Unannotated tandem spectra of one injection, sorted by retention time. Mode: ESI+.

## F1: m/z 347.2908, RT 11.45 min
++++ (>60%): 347.292 | + (<5%): 127.879	210.953	268.980

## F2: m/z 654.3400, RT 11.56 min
++++ (>60%): 526.422 | +++ (25-60%): 527.428	654.338 | ++ (5-25%): 85.065	90.977	129.987	163.072	197.974	226.951	362.392

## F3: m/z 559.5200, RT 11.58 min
++++ (>60%): 559.517 | + (<5%): 528.437

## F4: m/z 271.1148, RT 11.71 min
++++ (>60%): 271.115 | +++ (25-60%): 135.003	230.140 | ++ (5-25%): 148.087	162.998	184.889	231.123	254.248	268.978 | + (<5%): 124.087

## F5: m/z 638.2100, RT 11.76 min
++++ (>60%): 87.044 | ++ (5-25%): 81.031	88.047	90.977	162.998	230.986	265.962	298.974	310.309 | + (<5%): 129.988

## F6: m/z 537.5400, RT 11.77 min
++++ (>60%): 282.278 | +++ (25-60%): 281.295 | ++ (5-25%): 90.977	129.988	223.064	225.043	265.962	283.282	299.061	299.305

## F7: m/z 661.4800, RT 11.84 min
++++ (>60%): 661.488 | ++ (5-25%): 87.044 | + (<5%): 90.977	117.091	129.987	220.011	252.876	344.977	419.664	487.805

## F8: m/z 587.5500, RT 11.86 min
++++ (>60%): 587.549 | ++ (5-25%): 87.044	90.977	158.964	216.924	226.952 | + (<5%): 80.948	162.998	283.262	385.178

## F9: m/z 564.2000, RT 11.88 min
++++ (>60%): 282.279	310.310 | +++ (25-60%): 281.294	309.327 | ++ (5-25%): 90.977	299.061	299.304	327.337 | + (<5%): 300.063	492.410

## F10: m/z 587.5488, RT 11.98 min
++++ (>60%): 587.549 | ++ (5-25%): 87.044 | + (<5%): 90.976	158.965	216.923	219.175	282.280	385.180	565.383	565.884

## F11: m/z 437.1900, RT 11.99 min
++++ (>60%): 437.193 | ++ (5-25%): 80.948	90.977	107.967	133.086	216.922 | + (<5%): 87.977	89.060	158.964	239.148

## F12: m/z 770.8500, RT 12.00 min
++++ (>60%): 226.952 | +++ (25-60%): 90.977	158.964	362.926 | ++ (5-25%): 430.913 | + (<5%): 227.955	294.938

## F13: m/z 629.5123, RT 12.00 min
++++ (>60%): 629.510 | ++ (5-25%): 90.977	91.057	158.964	226.952 | + (<5%): 144.166	151.999	156.831	160.188	357.146

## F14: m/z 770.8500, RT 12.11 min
++++ (>60%): 226.952 | +++ (25-60%): 90.977	158.964 | ++ (5-25%): 362.927	430.915 | + (<5%): 227.955	294.937

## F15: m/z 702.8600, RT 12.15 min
++++ (>60%): 226.952 | +++ (25-60%): 90.977	158.964 | ++ (5-25%): 362.927	430.913 | + (<5%): 87.044	227.955	294.938

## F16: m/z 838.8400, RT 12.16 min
++++ (>60%): 226.952 | +++ (25-60%): 90.977	158.964	362.927 | ++ (5-25%): 87.044	294.939	430.914 | + (<5%): 227.955

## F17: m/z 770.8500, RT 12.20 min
++++ (>60%): 226.952 | +++ (25-60%): 90.977	158.964 | ++ (5-25%): 294.939	362.926	430.914 | + (<5%): 227.956

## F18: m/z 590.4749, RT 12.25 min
++++ (>60%): 590.475 | ++ (5-25%): 90.977	218.920 | + (<5%): 82.945	91.927	118.952	142.184	226.953	248.207	344.976

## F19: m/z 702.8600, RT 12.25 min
++++ (>60%): 226.952 | +++ (25-60%): 90.977	158.964 | ++ (5-25%): 294.938	362.926 | + (<5%): 87.044	227.955	430.914

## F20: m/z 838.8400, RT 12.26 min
++++ (>60%): 226.952 | +++ (25-60%): 90.977	158.964	362.926 | ++ (5-25%): 87.044	294.939	430.913 | + (<5%): 227.955

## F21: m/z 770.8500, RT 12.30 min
++++ (>60%): 226.952 | +++ (25-60%): 90.977	158.964 | ++ (5-25%): 362.927	430.914 | + (<5%): 227.955	294.938

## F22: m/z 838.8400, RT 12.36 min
++++ (>60%): 226.952 | +++ (25-60%): 90.977	158.964 | ++ (5-25%): 362.927	430.914 | + (<5%): 87.044	227.955	294.938	498.901

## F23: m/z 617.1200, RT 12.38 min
++++ (>60%): 617.119 | ++ (5-25%): 90.977	301.059 | + (<5%): 107.967	158.964	227.040	300.062	302.059	303.056	358.068

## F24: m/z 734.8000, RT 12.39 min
++++ (>60%): 226.952 | +++ (25-60%): 90.977	158.964 | ++ (5-25%): 362.926 | + (<5%): 227.955	294.938

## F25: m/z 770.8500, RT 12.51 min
++++ (>60%): 226.952 | +++ (25-60%): 90.977	158.964 | ++ (5-25%): 362.927	430.914 | + (<5%): 89.060	227.955	294.938

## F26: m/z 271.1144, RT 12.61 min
++++ (>60%): 271.115 | +++ (25-60%): 135.003	230.140 | ++ (5-25%): 162.998	231.124	254.248 | + (<5%): 90.977	124.087	148.087	184.889

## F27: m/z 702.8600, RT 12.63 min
++++ (>60%): 226.952 | +++ (25-60%): 90.977	158.964 | ++ (5-25%): 87.044	294.939	362.927	430.913 | + (<5%): 227.955

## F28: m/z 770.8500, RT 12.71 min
++++ (>60%): 226.952 | +++ (25-60%): 90.977	158.964 | ++ (5-25%): 362.927	430.914 | + (<5%): 227.955	294.939

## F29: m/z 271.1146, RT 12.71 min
++++ (>60%): 271.115 | +++ (25-60%): 135.003	230.140 | ++ (5-25%): 162.998	231.124	254.247 | + (<5%): 124.087	148.087	149.071	225.110

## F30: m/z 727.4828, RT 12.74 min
++++ (>60%): 686.439 | +++ (25-60%): 687.442 | ++ (5-25%): 727.481 | + (<5%): 252.876	685.436

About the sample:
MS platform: Q Exactive
Run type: blank
Method: positive mode
Study: Marine DOM Hawaii K-Bay Survey
